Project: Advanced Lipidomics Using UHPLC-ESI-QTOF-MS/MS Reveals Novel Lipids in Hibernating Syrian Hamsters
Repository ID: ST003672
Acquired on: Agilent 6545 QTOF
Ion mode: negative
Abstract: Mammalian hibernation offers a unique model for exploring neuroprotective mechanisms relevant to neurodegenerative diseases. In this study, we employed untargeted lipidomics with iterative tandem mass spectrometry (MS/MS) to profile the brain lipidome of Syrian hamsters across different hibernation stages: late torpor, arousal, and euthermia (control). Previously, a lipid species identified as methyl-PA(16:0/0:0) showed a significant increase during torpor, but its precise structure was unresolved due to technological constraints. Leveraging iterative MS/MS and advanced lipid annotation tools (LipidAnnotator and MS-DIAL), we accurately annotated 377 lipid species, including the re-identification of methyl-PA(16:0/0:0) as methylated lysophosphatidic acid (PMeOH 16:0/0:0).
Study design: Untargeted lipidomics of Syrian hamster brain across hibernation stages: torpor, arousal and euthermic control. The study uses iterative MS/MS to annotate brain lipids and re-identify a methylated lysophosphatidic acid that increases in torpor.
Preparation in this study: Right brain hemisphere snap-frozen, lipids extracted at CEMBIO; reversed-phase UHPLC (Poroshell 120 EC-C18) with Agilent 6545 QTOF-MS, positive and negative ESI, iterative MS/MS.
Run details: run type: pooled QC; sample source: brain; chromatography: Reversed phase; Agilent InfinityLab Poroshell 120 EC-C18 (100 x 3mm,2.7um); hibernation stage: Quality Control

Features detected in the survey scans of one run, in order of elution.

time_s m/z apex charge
674 1108.805 1.5e3 1
674 708.307 1.1e3 -
674 730.289 1.1e3 -
674 928.671 7.9e2 -
674 916.553 2.8e3 1
674 822.626 1.5e3 1
675 1522.164 1.8e3 1
675 784.502 1.8e3 -
675 906.535 1.0e3 -
675 786.505 9.1e2 -
675 1548.180 4.8e3 1
675 1454.093 2.8e3 1
675 1476.074 2.5e3 1
675 811.527 2.4e3 -
675 940.659 1.5e3 -
675 824.524 1.3e3 1
675 965.998 8.1e2 -
676 779.578 1.6e3 -
676 544.300 8.0e2 -
676 703.549 2.4e3 -
676 830.688 1.4e3 1
677 890.727 6.2e3 1
677 1478.092 4.8e3 1
677 1500.075 3.0e3 1
677 884.773 2.3e3 1
677 862.694 1.6e3 1
677 1582.078 1.0e3 1
677 866.505 9.9e2 -
677 1316.085 5.6e3 1
677 870.758 5.3e3 1
677 158.974 4.5e3 1
677 904.742 4.2e3 1
677 130.943 3.0e3 -
677 1524.076 1.4e3 1
677 607.540 1.1e3 -
677 917.545 1.0e3 -
677 859.728 7.8e2 -
677 546.317 7.6e2 -
678 630.542 6.2e3 -
678 876.711 5.1e3 1
678 584.541 3.9e3 1
678 835.540 2.3e3 1
678 566.283 1.9e3 -
678 1150.084 1.7e3 1
678 626.312 1.6e3 -
678 848.529 1.3e3 1
678 655.569 1.1e3 -
678 644.506 1.0e3 1
678 930.537 9.0e2 1
678 605.519 8.0e2 -
678 780.557 2.2e3 1
678 568.298 1.5e3 -
678 628.320 1.3e3 -
678 638.536 1.2e3 -
678 710.323 9.4e2 -
678 872.503 8.7e2 -
679 664.567 6.1e3 1
679 644.461 5.9e3 1
679 996.552 4.7e3 1
679 525.467 3.4e3 -
679 846.791 1.2e3 1
679 872.761 1.2e3 -
679 732.304 1.0e3 -
679 722.524 8.1e2 -
679 682.555 8.0e2 -
679 609.545 7.7e2 -
679 646.460 6.5e3 1
679 646.503 2.8e3 1
679 592.528 2.3e3 1
679 696.577 1.9e3 1
679 650.301 1.9e3 -
679 684.523 1.6e3 1
679 666.511 1.1e3 -
679 1160.557 9.0e2 -
679 692.597 8.7e2 -
680 648.567 5.2e3 -
680 1078.554 2.2e3 1
680 631.546 1.7e3 1
680 663.569 1.4e3 -
680 640.551 1.3e3 1
680 638.571 1.2e3 1
680 664.516 1.2e3 -
680 802.640 9.8e2 -
680 668.546 9.5e2 -
680 127.054 6.6e3 -
680 526.470 1.4e3 -
680 670.562 1.1e3 -
680 608.556 9.2e2 -
680 656.549 8.5e2 -
681 511.016 1.1e3 -
681 666.573 8.7e2 -
681 981.649 4.8e3 1
681 347.010 1.7e3 -
681 183.005 8.1e2 -
681 407.187 8.0e2 -
682 651.476 1.9e3 1
682 1063.652 1.9e3 1
682 156.942 8.4e2 -
682 117.018 7.9e2 -
682 591.532 7.8e2 -
682 232.170 8.3e2 -
682 457.276 8.2e2 -
682 1022.566 7.6e2 -
683 858.556 3.7e3 1
683 764.558 2.7e3 -
683 635.504 1.4e3 -
683 527.447 8.8e2 -
683 1066.615 6.1e3 1
683 1148.617 2.4e3 1
683 924.591 1.2e3 1
683 303.232 1.1e3 -
683 870.621 1.1e3 -
683 943.487 8.1e2 -
683 839.502 8.0e2 -
684 798.562 1.1e3 -
684 757.499 1.1e3 1
684 147.004 1.0e3 -
684 596.529 9.8e2 -
684 1582.196 8.1e2 1
684 918.579 7.7e2 -
684 843.657 4.4e3 1
684 925.660 1.4e3 1
684 1060.643 1.1e3 1
684 879.568 1.1e3 1
684 960.570 1.1e3 1
684 482.316 1.1e3 -
684 411.384 8.5e2 -
684 884.564 8.5e2 -
684 1230.620 8.5e2 -
684 987.588 8.3e2 -
685 894.633 3.3e3 1
685 861.484 1.6e3 1
685 242.175 8.9e2 -
685 154.946 8.5e2 -
685 442.264 8.2e2 -
685 471.281 7.8e2 -
685 667.598 4.7e3 1
685 910.623 2.5e3 1
685 905.617 1.6e3 -
685 1021.659 9.2e2 -
685 176.948 9.1e2 -
685 960.635 7.9e2 -
686 938.653 4.6e3 1
686 909.660 9.9e2 -
686 515.446 8.7e2 -
686 905.650 1.4e3 -
686 1046.671 1.4e3 1
686 724.580 9.7e2 -
687 885.641 5.8e3 1
687 978.641 2.8e3 1
687 936.638 2.7e3 1
687 888.652 1.3e3 1
687 519.369 8.0e2 -
687 836.612 7.9e2 -
687 964.669 4.7e3 1
687 908.660 1.8e3 -
687 914.601 1.0e3 -
687 381.245 8.1e2 -
688 802.573 1.9e3 1
688 839.636 1.1e3 -
688 800.622 7.9e2 -
688 174.952 7.7e2 -
688 868.611 4.7e3 1
688 661.521 2.2e3 1
688 905.583 1.5e3 -
688 950.606 1.3e3 -
688 886.579 1.2e3 -
688 285.221 9.5e2 -
688 854.648 8.3e2 -
688 969.503 8.1e2 -
689 677.491 2.4e3 -
689 850.556 2.1e3 1
689 656.582 2.0e3 1
689 873.620 1.4e3 -
689 1013.601 8.1e2 -
689 1256.635 7.7e2 -
689 983.017 2.5e3 -
689 773.582 1.5e3 1
689 679.491 1.0e3 -
689 916.623 1.0e3 1
689 871.621 9.9e2 -
690 718.538 5.7e3 1
690 843.629 4.2e3 1
690 922.657 2.3e3 1
690 525.466 2.1e3 1
690 783.514 1.5e3 1
690 866.651 1.2e3 1
690 1026.603 1.0e3 -
690 800.542 9.7e2 -
690 1176.640 8.3e2 -
690 1004.660 7.9e2 -
690 780.634 6.3e3 1
690 988.636 3.1e3 1
690 932.645 2.7e3 1
691 822.579 4.5e3 1
691 1634.229 3.0e3 1
691 850.600 2.4e3 -
691 1582.176 2.0e3 1
691 157.122 1.1e3 -
691 879.545 9.7e2 1
